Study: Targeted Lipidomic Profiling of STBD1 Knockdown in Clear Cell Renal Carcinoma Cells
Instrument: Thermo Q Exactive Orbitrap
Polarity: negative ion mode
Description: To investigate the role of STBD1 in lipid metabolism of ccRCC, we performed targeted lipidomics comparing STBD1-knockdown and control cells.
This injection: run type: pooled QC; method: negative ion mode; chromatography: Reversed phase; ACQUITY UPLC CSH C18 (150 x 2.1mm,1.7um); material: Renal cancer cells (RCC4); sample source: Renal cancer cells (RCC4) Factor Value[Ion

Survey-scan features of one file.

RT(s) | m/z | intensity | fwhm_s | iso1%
739 | 1134.7898 | 1.1e5 | 7 | 92
739 | 933.6916 | 1.0e5 | 8 | 65
739 | 683.5964 | 9.6e4 | 21 | -
739 | 780.5841 | 8.9e4 | 10 | 59
739 | 1306.7407 | 7.0e4 | 7 | 60
739 | 1197.7850 | 6.2e4 | 7 | 57
739 | 1452.7441 | 5.0e4 | 7 | -
739 | 982.6335 | 4.8e4 | 7 | 87
739 | 1061.6522 | 3.6e4 | 7 | -
739 | 1001.6796 | 3.5e4 | 7 | -
739 | 674.5095 | 3.4e4 | 7 | -
739 | 696.6154 | 3.3e4 | 7 | -
739 | 1332.7396 | 3.2e4 | 7 | -
739 | 955.6060 | 3.2e4 | 8 | -
739 | 938.6861 | 2.5e4 | 29 | 68
739 | 300.9026 | 2.5e4 | 21 | -
739 | 219.8784 | 1.8e4 | 15 | -
741 | 637.5894 | 5.6e4 | 6 | -
741 | 248.9867 | 3.4e4 | 59 | -
741 | 627.5608 | 3.3e4 | 6 | -
741 | 900.7152 | 2.8e4 | 10 | -
741 | 891.6697 | 1.9e4 | 13 | -
741 | 589.9018 | 1.7e4 | 42 | -
741 | 233.9304 | 1.7e4 | 13 | -
741 | 598.8558 | 1.6e4 | 24 | -
741 | 378.1541 | 1.5e4 | 25 | -
742 | 966.6479 | 2.0e5 | 6 | 51
742 | 866.5920 | 1.3e5 | 8 | 55
742 | 824.6110 | 1.2e5 | 8 | 58
742 | 784.6676 | 1.2e5 | 6 | 49
742 | 888.6316 | 1.2e5 | 6 | 52
742 | 864.5946 | 1.1e5 | 6 | 51
742 | 956.6165 | 5.7e4 | 8 | -
742 | 778.6193 | 4.0e4 | 6 | -
742 | 1024.6025 | 2.9e4 | 8 | -
742 | 459.8848 | 1.8e4 | 43 | -
742 | 638.8257 | 1.8e4 | 24 | -
742 | 391.8973 | 1.7e4 | 49 | -
742 | 1465.9699 | 1.5e4 | 46 | -
742 | 605.8891 | 1.5e4 | 28 | -
742 | 309.2076 | 1.5e4 | 34 | -
742 | 289.1296 | 1.5e4 | 15 | -
744 | 692.6208 | 1.8e5 | 15 | 52
744 | 727.6216 | 1.5e5 | 8 | 47
744 | 682.5934 | 1.4e5 | 16 | -
744 | 709.6115 | 6.5e4 | 13 | -
744 | 806.5979 | 5.5e4 | 15 | 56
744 | 882.7049 | 3.7e4 | 8 | -
744 | 684.5889 | 3.7e4 | 11 | -
744 | 746.5510 | 3.6e4 | 6 | -
744 | 685.5943 | 2.7e4 | 14 | -
744 | 726.5422 | 2.6e4 | 11 | -
744 | 1140.7549 | 1.7e4 | 6 | -
745 | 792.5825 | 1.4e5 | 6 | 60
745 | 714.5240 | 8.8e4 | 6 | -
745 | 848.6185 | 8.4e4 | 6 | 56
745 | 712.5259 | 8.3e4 | 6 | -
745 | 757.6313 | 7.2e4 | 8 | 43
745 | 684.6175 | 6.9e4 | 6 | -
745 | 674.5874 | 6.6e4 | 8 | -
745 | 854.6206 | 4.2e4 | 6 | 74
745 | 221.8423 | 3.6e4 | 16 | -
745 | 636.8284 | 3.4e4 | 41 | -
745 | 774.5636 | 2.0e4 | 6 | -
745 | 704.8154 | 1.9e4 | 51 | -
747 | 936.6769 | 9.9e4 | 6 | 58
747 | 885.6801 | 5.2e4 | 6 | -
747 | 1006.7418 | 4.9e4 | 6 | -
747 | 861.6658 | 4.6e4 | 10 | -
747 | 568.8408 | 3.7e4 | 39 | -
747 | 902.6088 | 2.0e4 | 10 | -
747 | 215.1651 | 1.8e4 | 52 | -
747 | 786.8437 | 1.8e4 | 10 | -
749 | 904.6112 | 1.9e4 | 10 | -
749 | 265.9510 | 1.5e4 | 29 | -
749 | 566.9029 | 1.5e4 | 43 | -
750 | 652.5898 | 1.9e5 | 8 | 42
750 | 642.5609 | 1.4e5 | 8 | 44
750 | 812.6188 | 6.7e4 | 10 | 46
750 | 766.5667 | 4.0e4 | 7 | -
750 | 797.6716 | 3.1e4 | 7 | -
750 | 243.9530 | 2.6e4 | 41 | -
750 | 640.8406 | 2.5e4 | 65 | -
750 | 502.8503 | 2.4e4 | 33 | -
750 | 265.8511 | 1.7e4 | 10 | -
752 | 956.6520 | 1.3e5 | 7 | 59
752 | 942.6867 | 1.0e5 | 7 | 55
752 | 978.6480 | 8.5e4 | 7 | 52
752 | 1112.7458 | 7.0e4 | 7 | 75
752 | 892.5672 | 6.2e4 | 15 | 49
752 | 878.5928 | 6.1e4 | 7 | 56
752 | 876.5935 | 5.4e4 | 7 | -
752 | 730.5767 | 5.3e4 | 13 | 56
752 | 900.6329 | 4.4e4 | 7 | -
752 | 1034.7285 | 3.9e4 | 7 | -
752 | 1096.5280 | 1.7e4 | 8 | -
754 | 824.5799 | 1.2e5 | 15 | 53
754 | 672.5715 | 7.3e4 | 8 | -
754 | 694.5922 | 5.7e4 | 8 | -
754 | 786.6028 | 5.7e4 | 11 | 45
